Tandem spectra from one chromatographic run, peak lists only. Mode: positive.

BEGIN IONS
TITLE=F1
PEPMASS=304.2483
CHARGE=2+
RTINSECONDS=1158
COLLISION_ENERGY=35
199.1698 26
114.8931 6
112.8961 7
111.1173 100
69.0703 71
END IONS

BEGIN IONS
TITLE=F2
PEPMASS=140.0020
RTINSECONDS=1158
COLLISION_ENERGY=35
87.0669 15
69.0339 100
END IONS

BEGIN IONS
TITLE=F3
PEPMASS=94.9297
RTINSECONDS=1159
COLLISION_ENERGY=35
94.9300 100
53.0388 54
END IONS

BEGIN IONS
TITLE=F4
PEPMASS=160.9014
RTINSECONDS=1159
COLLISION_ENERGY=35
160.9017 100
112.1026 41
88.1146 58
59.9801 47
END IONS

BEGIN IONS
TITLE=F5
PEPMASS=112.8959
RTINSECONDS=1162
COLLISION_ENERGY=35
112.8960 100
107.6229 42
92.3818 38
70.0653 50
63.7883 38
61.8488 45
END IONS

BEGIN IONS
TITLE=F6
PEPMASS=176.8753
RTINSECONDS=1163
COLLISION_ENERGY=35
176.8760 100
168.6971 13
139.3878 15
110.1839 12
107.3151 15
105.7493 14
85.3944 14
63.7455 12
62.3789 13
52.2597 14
END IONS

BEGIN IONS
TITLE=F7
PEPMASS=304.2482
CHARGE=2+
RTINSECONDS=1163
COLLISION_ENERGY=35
199.1698 19
114.8935 6
112.8960 7
111.1173 100
83.0858 4
69.0703 54
END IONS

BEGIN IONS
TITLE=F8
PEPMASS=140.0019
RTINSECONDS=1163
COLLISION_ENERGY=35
112.6124 27
105.3966 18
102.8207 20
96.5784 18
94.1665 21
73.5206 17
69.0339 100
64.0514 19
63.3272 18
54.8312 16
51.6547 16
END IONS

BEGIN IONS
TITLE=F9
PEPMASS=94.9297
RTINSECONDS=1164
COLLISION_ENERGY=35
95.0688 17
95.0608 27
94.9299 19
94.0655 100
END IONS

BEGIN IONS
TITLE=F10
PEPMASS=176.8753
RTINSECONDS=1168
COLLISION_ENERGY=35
176.8758 100
155.1480 11
154.8175 12
60.9225 12
53.0501 10
51.0664 12
END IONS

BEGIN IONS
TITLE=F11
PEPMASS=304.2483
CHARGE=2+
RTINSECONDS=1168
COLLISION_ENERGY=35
519.4241 4
199.1702 25
177.8557 4
173.5362 9
112.8961 8
111.1173 100
69.0703 67
END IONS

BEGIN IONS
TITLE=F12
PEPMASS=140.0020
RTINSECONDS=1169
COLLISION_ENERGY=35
130.8877 15
117.0632 17
104.8970 16
75.9780 16
69.0339 100
63.9232 18
END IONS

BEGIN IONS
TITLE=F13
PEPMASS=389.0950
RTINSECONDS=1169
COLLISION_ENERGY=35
389.0967 50
235.2018 26
202.8495 32
176.8758 100
176.0610 29
150.0097 34
150.0016 32
149.9921 29
149.9747 26
76.9944 23
66.0607 25
END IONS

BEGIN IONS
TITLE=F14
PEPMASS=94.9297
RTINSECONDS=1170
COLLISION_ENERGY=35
94.9299 100
90.9554 42
END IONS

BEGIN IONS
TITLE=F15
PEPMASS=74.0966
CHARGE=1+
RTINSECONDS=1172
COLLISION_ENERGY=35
74.0968 100
68.4252 8
END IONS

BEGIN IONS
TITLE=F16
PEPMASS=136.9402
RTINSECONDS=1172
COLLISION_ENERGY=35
95.0857 20
83.0000 17
81.0703 100
79.0108 20
END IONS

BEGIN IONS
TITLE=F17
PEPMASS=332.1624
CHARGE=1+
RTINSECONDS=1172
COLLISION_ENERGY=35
324.6691 24
285.2750 24
240.9223 23
149.9911 26
149.9739 31
149.0600 100
115.1325 24
105.0338 32
57.9091 22
END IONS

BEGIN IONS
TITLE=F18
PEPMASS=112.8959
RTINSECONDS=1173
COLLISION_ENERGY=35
112.8961 100
99.4629 36
90.8294 38
77.9428 38
52.3378 40
END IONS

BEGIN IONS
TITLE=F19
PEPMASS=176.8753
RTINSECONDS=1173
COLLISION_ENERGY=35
176.8756 100
156.8418 13
149.0237 29
111.0793 30
85.8708 15
END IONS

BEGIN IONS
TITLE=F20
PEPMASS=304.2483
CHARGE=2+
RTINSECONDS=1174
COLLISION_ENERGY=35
565.7170 5
444.5206 4
249.4495 5
221.8802 5
199.1700 22
177.2956 5
173.5534 5
171.8975 5
114.8934 5
112.8960 17
111.2728 5
111.1173 100
110.9130 4
108.7015 4
107.8192 4
101.4950 5
99.9830 4
99.1811 5
69.0703 65
55.0544 5
53.2376 4
52.2387 5
END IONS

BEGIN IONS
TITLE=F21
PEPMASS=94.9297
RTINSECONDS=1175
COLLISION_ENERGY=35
94.9300 100
71.9910 66
71.9035 72
66.0406 77
END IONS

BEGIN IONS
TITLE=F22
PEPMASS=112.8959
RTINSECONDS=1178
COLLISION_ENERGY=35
112.8961 100
106.9769 22
84.0810 26
75.0609 23
68.9681 27
END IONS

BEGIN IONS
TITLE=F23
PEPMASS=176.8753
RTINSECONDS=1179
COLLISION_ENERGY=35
176.8759 100
111.0794 23
91.8592 12
77.8891 12
END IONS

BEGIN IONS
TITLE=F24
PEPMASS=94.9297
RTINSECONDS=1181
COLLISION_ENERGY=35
94.9299 100
76.0193 60
69.9384 56
END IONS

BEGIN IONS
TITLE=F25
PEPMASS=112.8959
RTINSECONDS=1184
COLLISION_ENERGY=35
112.8960 100
72.0559 29
59.9356 25
55.0293 28
END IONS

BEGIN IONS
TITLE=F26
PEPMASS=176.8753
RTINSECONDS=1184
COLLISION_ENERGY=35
176.8758 100
173.5356 54
150.3876 13
147.1400 13
104.1558 13
92.2122 13
86.2676 14
81.0839 14
53.6776 15
END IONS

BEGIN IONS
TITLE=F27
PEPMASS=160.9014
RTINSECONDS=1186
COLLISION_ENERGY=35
160.9019 100
113.7970 41
109.9656 38
99.6983 38
90.5363 41
65.7018 43
58.3513 44
END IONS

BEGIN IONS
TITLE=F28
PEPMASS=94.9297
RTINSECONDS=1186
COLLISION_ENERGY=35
94.9300 100
73.9048 68
END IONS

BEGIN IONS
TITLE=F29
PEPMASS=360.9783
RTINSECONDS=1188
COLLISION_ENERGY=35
360.9791 68
231.9711 15
217.1928 9
191.1537 9
176.8755 19
163.0757 12
118.0491 11
116.0534 100
112.8962 72
94.9300 23
91.0240 10
88.0220 62
83.1135 9
79.0614 9
59.9905 12
END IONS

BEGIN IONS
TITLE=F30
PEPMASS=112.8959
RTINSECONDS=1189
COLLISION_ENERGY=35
112.8960 100
91.0435 35
72.9220 34
53.9396 32
END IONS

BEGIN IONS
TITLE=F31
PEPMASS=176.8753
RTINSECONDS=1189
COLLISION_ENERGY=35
176.8758 100
173.5467 39
164.3126 11
157.0037 11
148.6526 12
83.9894 12
END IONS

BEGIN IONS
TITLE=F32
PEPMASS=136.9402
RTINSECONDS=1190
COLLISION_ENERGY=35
119.0058 40
117.1195 37
103.9686 43
81.0701 100
END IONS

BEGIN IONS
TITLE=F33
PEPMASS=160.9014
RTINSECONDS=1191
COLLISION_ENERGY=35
160.9016 100
89.1047 37
68.8985 38
59.0801 41
END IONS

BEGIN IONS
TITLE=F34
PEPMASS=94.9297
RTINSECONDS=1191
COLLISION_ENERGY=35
94.9300 100
91.2152 69
80.1160 78
79.7031 60
74.3577 64
61.3186 85
END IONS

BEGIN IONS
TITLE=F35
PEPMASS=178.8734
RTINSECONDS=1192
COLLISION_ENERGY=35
178.8738 100
150.0129 81
150.0058 62
149.9964 62
149.9888 89
149.9706 87
149.9633 59
128.9946 50
119.0494 54
88.0218 97
END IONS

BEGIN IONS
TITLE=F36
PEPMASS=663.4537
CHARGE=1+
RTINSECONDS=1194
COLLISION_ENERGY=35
663.4551 26
607.3923 61
551.3296 43
495.2675 100
485.1971 4
439.2043 64
383.1425 50
327.0792 44
302.1967 4
176.8754 9
149.0443 4
57.0701 9
END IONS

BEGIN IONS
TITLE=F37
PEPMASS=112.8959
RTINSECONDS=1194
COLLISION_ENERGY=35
112.8959 100
86.8701 23
83.0877 29
END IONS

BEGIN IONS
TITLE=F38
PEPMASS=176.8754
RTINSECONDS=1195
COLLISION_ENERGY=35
176.8759 100
135.8591 12
106.8254 12
90.3113 11
68.5707 10
68.0964 13
64.7800 11
END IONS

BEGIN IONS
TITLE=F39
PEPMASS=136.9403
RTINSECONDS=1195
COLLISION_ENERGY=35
120.1308 31
81.0702 100
68.0139 30
56.0788 33
53.0402 35
END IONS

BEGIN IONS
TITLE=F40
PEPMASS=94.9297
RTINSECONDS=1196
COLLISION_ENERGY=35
94.9300 100
74.0312 46
53.9977 100
END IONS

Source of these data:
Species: Vibrio cholerae
MS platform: Thermo Fusion Orbitrap
Method: hilic pos
Strain: N16961 background
Material: bacterial cells
Data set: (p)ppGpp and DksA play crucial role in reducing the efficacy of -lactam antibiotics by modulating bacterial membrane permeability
